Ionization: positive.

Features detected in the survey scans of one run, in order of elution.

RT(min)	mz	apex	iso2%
15.29	471.335	1.1e1	-
15.29	110.970	1.1e1	-
15.30	101.009	3.8e1	-
15.30	506.476	2.5e1	-
15.30	619.596	2.3e1	-
15.30	644.614	2.1e1	-
15.31	522.501	4.1e1	-
15.31	618.605	3.3e1	-
15.31	498.507	2.6e1	-
15.31	664.675	2.1e1	-
15.31	468.455	1.9e1	-
15.31	485.304	1.4e1	-
15.31	550.537	4.9e1	-
15.31	593.280	3.9e1	-
15.31	606.598	3.7e1	-
15.31	546.498	2.4e1	-
15.31	131.534	6.3e0	-
15.32	223.994	4.4e1	-
15.32	578.564	4.2e1	-
15.32	467.291	2.8e1	-
15.32	520.492	2.7e1	-
15.32	661.641	2.2e1	-
15.32	506.267	1.6e1	-
15.32	712.666	7.3e0	-
15.34	582.597	3.5e1	-
15.34	700.689	1.7e1	-
15.34	171.156	1.0e1	-
15.35	522.511	4.4e1	-
15.35	447.258	4.2e1	-
15.35	611.632	1.9e1	-
15.35	547.512	1.7e1	-
15.35	302.897	1.4e1	-
15.35	514.523	1.4e1	-
15.35	545.465	1.1e1	-
15.36	548.529	4.5e1	-
15.36	594.600	4.3e1	-
15.36	526.526	3.8e1	-
15.36	496.480	3.7e1	-
15.36	511.504	2.1e1	-
15.36	715.215	1.4e1	-
15.36	681.614	9.1e0	-
15.36	566.575	4.7e1	-
15.36	620.617	4.2e1	-
15.36	551.537	3.2e1	-
15.36	338.339	2.3e1	-
15.36	546.510	2.3e1	-
15.36	480.456	2.1e1	-
15.36	631.618	1.5e1	-
15.36	101.966	1.4e1	-
15.36	111.970	1.3e1	-
15.36	157.087	1.1e1	-
15.36	585.493	8.1e0	-
15.36	738.719	7.1e0	-
15.37	636.643	3.6e1	-
15.37	508.488	3.5e1	-
15.37	138.982	3.2e1	-
15.37	103.959	2.1e1	-
15.37	583.605	1.7e1	-
15.37	467.276	1.6e1	-
15.37	137.965	1.5e1	-
15.37	149.024	1.2e1	-
15.37	458.472	8.1e0	-
15.38	482.476	2.1e1	-
15.38	492.458	1.7e1	-
15.38	301.148	1.1e1	-
15.38	706.708	1.0e1	-
15.39	453.791	2.7e1	-
15.39	593.574	2.4e1	-
15.40	634.632	4.5e1	-
15.40	555.582	2.2e1	-
15.40	688.651	1.9e1	-
15.41	524.523	4.5e1	-
15.41	574.535	3.2e1	-
15.41	603.575	1.9e1	-
15.41	286.907	1.8e1	-
15.41	112.091	1.6e1	-
15.41	241.891	1.5e1	-
15.41	544.468	1.4e1	-
15.41	172.992	8.1e0	-
15.42	532.498	2.3e1	-
15.42	470.482	1.9e1	-
15.42	102.508	1.1e1	-
15.42	510.498	4.4e1	-
15.42	678.684	3.4e1	-
15.42	101.011	3.2e1	-
15.42	117.963	2.5e1	-
15.42	567.580	2.4e1	-
15.42	664.675	2.4e1	-
15.42	113.966	1.3e1	-
15.42	487.360	8.1e0	-
15.43	541.203	3.8e1	-
15.43	648.639	3.3e1	-
15.43	534.515	3.3e1	-
15.43	110.017	1.9e1	-
15.44	606.602	4.5e1	-
15.44	496.491	3.3e1	-
15.44	560.534	3.0e1	-
15.44	508.279	2.3e1	-
15.44	102.130	2.1e1	-
15.44	100.958	1.7e1	-
15.44	302.905	1.5e1	-
15.44	101.970	1.3e1	-
15.44	601.552	1.1e1	-
15.45	604.582	4.4e1	-
15.45	618.598	4.1e1	-
15.45	521.482	1.7e1	-
15.45	485.289	1.6e1	-
15.45	640.575	1.3e1	-
15.45	587.555	1.3e1	-
15.45	626.664	1.2e1	-
15.45	485.490	1.0e1	-
15.46	505.254	3.7e1	-
15.46	589.544	2.4e1	-
15.46	456.460	9.7e0	-
15.46	393.302	9.1e0	-
15.47	608.621	4.2e1	-
15.47	568.580	3.4e1	-
15.47	616.589	3.3e1	-
15.47	498.520	2.4e1	-
15.47	523.505	1.9e1	-
15.47	156.998	1.1e1	-
15.47	541.208	2.5e1	-
15.47	167.987	1.0e1	-
15.47	472.504	8.1e0	-
15.48	574.541	3.3e1	-
15.48	644.610	2.8e1	-
15.48	532.486	2.8e1	-
15.48	605.586	2.2e1	-
15.48	561.538	1.6e1	-
15.48	113.517	1.2e1	-
15.48	113.964	1.1e1	-
15.49	510.506	5.0e1	-
15.49	646.634	4.0e1	-
15.49	138.981	3.0e1	-
15.49	670.618	2.0e1	-
15.49	544.499	1.8e1	-
15.49	663.666	1.5e1	-
15.50	638.659	3.5e1	-
15.50	539.549	3.5e1	-
15.50	688.676	2.9e1	-
15.50	661.656	2.0e1	-
15.50	256.917	1.8e1	-
15.50	571.618	9.1e0	-
15.51	576.557	4.7e1	-
15.51	648.655	3.6e1	-
15.51	600.558	3.1e1	-
15.51	103.960	2.4e1	-
15.52	608.614	4.9e1	-
15.52	223.993	4.5e1	-
15.52	284.920	4.2e1	-
15.52	245.887	3.5e1	-
15.52	165.997	2.5e1	-
15.52	611.644	2.1e1	-
15.52	182.195	1.6e1	-
15.53	563.541	3.0e1	-
15.53	595.606	2.8e1	-
15.53	553.568	2.6e1	-
15.53	102.092	1.4e1	-
15.53	102.508	1.2e1	-
15.53	669.617	1.0e1	-
15.53	636.653	4.9e1	-
15.53	494.468	2.6e1	-
15.53	706.695	1.8e1	-
15.54	540.549	4.1e1	-
15.54	638.654	3.9e1	-
15.54	618.606	3.7e1	-
15.54	674.666	2.5e1	-
15.54	601.557	1.9e1	-
15.54	649.653	1.6e1	-
15.54	728.716	9.1e0	-
15.55	560.525	4.1e1	-
15.55	647.634	2.6e1	-
15.55	658.644	2.3e1	-
15.55	117.960	1.5e1	-
15.56	610.630	4.4e1	-
15.56	534.504	3.3e1	-
15.56	546.500	3.1e1	-
15.56	117.964	2.2e1	-
15.56	535.505	2.2e1	-
15.56	113.968	1.2e1	-
15.57	582.598	4.4e1	-
15.57	496.482	3.3e1	-
15.57	602.575	3.2e1	-
15.57	537.523	2.7e1	-
15.57	505.263	2.7e1	-
15.57	506.463	2.4e1	-
15.57	413.273	1.5e1	-
15.57	698.667	1.4e1	-
15.57	286.915	1.2e1	-
15.57	112.094	1.2e1	-
15.58	494.483	2.7e1	-
15.58	631.596	2.3e1	-
15.58	690.684	2.1e1	-
15.58	598.625	2.0e1	-
15.58	500.533	1.3e1	-
15.58	587.524	1.3e1	-
15.58	577.559	3.4e1	-
15.58	146.981	2.9e1	-
15.58	100.959	2.2e1	-
15.58	533.490	1.2e1	-
